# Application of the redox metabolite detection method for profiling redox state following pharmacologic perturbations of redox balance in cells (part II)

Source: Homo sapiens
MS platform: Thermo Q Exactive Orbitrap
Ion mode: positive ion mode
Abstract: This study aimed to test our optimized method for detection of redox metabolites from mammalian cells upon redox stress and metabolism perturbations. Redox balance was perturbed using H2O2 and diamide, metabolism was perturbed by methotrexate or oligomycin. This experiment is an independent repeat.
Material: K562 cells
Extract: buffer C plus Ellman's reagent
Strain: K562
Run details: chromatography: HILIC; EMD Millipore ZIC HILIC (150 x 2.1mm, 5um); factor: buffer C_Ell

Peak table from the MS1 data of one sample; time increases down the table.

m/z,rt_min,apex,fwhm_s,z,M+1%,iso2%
176.923,15.56,4.8e4,125,-,-,-
86.060,15.56,4.7e4,158,-,-,-
147.112,15.56,4.6e4,24,-,-,-
372.065,15.56,4.5e4,46,-,-,-
456.937,15.60,6.7e4,24,-,-,-
538.162,15.60,5.5e4,210,-,-,-
434.955,15.60,4.9e4,13,-,-,-
125.038,15.60,4.5e4,9,-,-,-
714.558,15.71,7.1e4,9,-,-,-
684.200,15.71,5.3e4,88,-,-,-
621.192,15.74,7.9e4,24,-,-,-
316.187,15.74,6.0e4,134,-,-,-
828.255,15.78,6.5e4,9,-,-,-
367.004,15.78,5.5e4,31,-,-,-
146.171,15.78,4.9e4,15,-,-,-
212.105,15.78,4.7e4,15,-,-,-
285.199,15.78,4.7e4,125,-,-,-
714.642,15.82,6.3e4,11,-,-,-
177.148,15.89,5.5e4,243,-,-,-
143.106,16.00,6.6e4,267,-,-,-
146.170,16.00,4.8e4,13,-,-,-
193.133,16.00,4.8e4,118,-,-,-
172.133,16.03,6.2e4,261,-,-,-
277.198,16.07,5.9e5,537,-,-,-
340.267,16.07,1.8e5,265,-,-,-
203.006,16.07,1.6e5,191,-,-,-
291.639,16.07,1.5e5,9,-,-,-
241.154,16.07,1.1e5,282,-,-,-
146.980,16.07,1.0e5,280,-,-,-
201.972,16.07,9.3e4,195,-,-,-
172.169,16.07,6.4e4,267,-,-,-
212.084,16.07,6.4e4,182,-,-,-
265.179,16.07,6.4e4,68,-,-,-
167.106,16.07,6.0e4,188,-,-,-
219.195,16.07,5.8e4,114,-,-,-
244.902,16.07,4.8e4,149,-,-,-
155.982,16.07,4.8e4,20,-,-,-
273.959,16.07,4.5e4,39,-,-,-
119.089,16.11,1.4e5,282,-,-,-
237.195,16.11,9.9e4,271,-,-,-
367.181,16.11,6.8e4,64,-,-,-
223.954,16.11,6.7e4,223,-,-,-
129.138,16.14,9.5e5,50,-,-,-
710.362,16.14,6.5e4,13,-,-,-
146.159,16.14,5.6e4,26,-,-,-
209.153,16.14,4.9e4,171,-,-,-
149.059,16.14,4.5e4,162,-,-,-
621.566,16.18,6.2e4,9,-,-,-
261.242,16.18,4.8e4,180,-,-,-
621.317,16.22,1.1e5,18,-,-,-
257.152,16.22,5.3e4,20,-,-,-
132.065,16.29,6.3e4,278,-,-,-
152.128,16.33,9.4e4,269,-,-,-
621.442,16.33,7.9e4,20,-,-,-
146.159,16.33,5.2e4,59,-,-,-
146.171,16.44,4.6e4,9,-,-,-
282.221,16.51,6.9e4,263,-,-,-
223.063,16.51,5.9e4,269,-,-,-
274.943,16.55,5.3e4,136,-,-,-
193.143,16.65,5.7e4,177,-,-,-
122.006,16.69,6.2e4,245,-,-,-
129.138,16.80,9.0e5,11,-,-,-
141.138,16.80,7.0e4,66,-,-,-
233.967,16.80,5.0e4,94,-,-,-
74.060,16.84,4.6e4,153,-,-,-
200.183,16.84,4.5e4,182,-,-,-
621.568,16.87,5.3e4,39,-,-,-
198.097,16.87,4.7e4,151,-,-,-
621.441,16.91,8.3e4,20,-,-,-
709.645,16.95,4.8e4,9,-,-,-
621.317,17.02,6.6e4,9,-,-,-
179.990,17.02,6.2e4,221,-,-,-
621.192,17.09,6.3e4,15,-,-,-
171.100,17.13,5.9e4,169,-,-,-
129.138,17.20,8.7e5,15,-,-,-
146.171,17.20,5.2e4,42,-,-,-
212.105,17.20,4.6e4,20,-,-,-
219.982,17.28,6.1e4,175,-,-,-
459.190,17.28,5.4e4,20,-,-,-
297.959,17.35,5.8e4,158,-,-,-
374.902,17.35,5.2e4,74,-,-,-
154.948,17.35,5.0e4,142,-,-,-
621.442,17.38,7.8e4,20,-,-,-
273.959,17.42,4.7e4,120,-,-,-
458.688,17.46,1.0e5,88,-,-,-
197.016,17.46,6.9e4,153,-,-,-
709.789,17.49,9.0e4,20,-,-,-
710.219,17.53,8.2e4,18,-,-,-
139.112,17.57,5.7e4,247,-,-,-
383.216,17.57,4.6e4,197,-,-,-
220.919,17.60,6.3e4,206,-,-,-
260.879,17.68,4.6e4,33,-,-,-
129.138,17.71,8.1e5,33,-,-,-
198.001,17.82,8.5e4,215,-,-,-
146.171,17.86,4.9e4,13,-,-,-
119.085,17.90,1.3e5,35,-,-,-
414.005,17.93,5.3e4,66,-,-,-
828.253,17.93,4.8e4,7,-,-,-
621.441,18.01,9.0e4,11,-,-,-
709.789,18.01,8.1e4,20,-,-,-
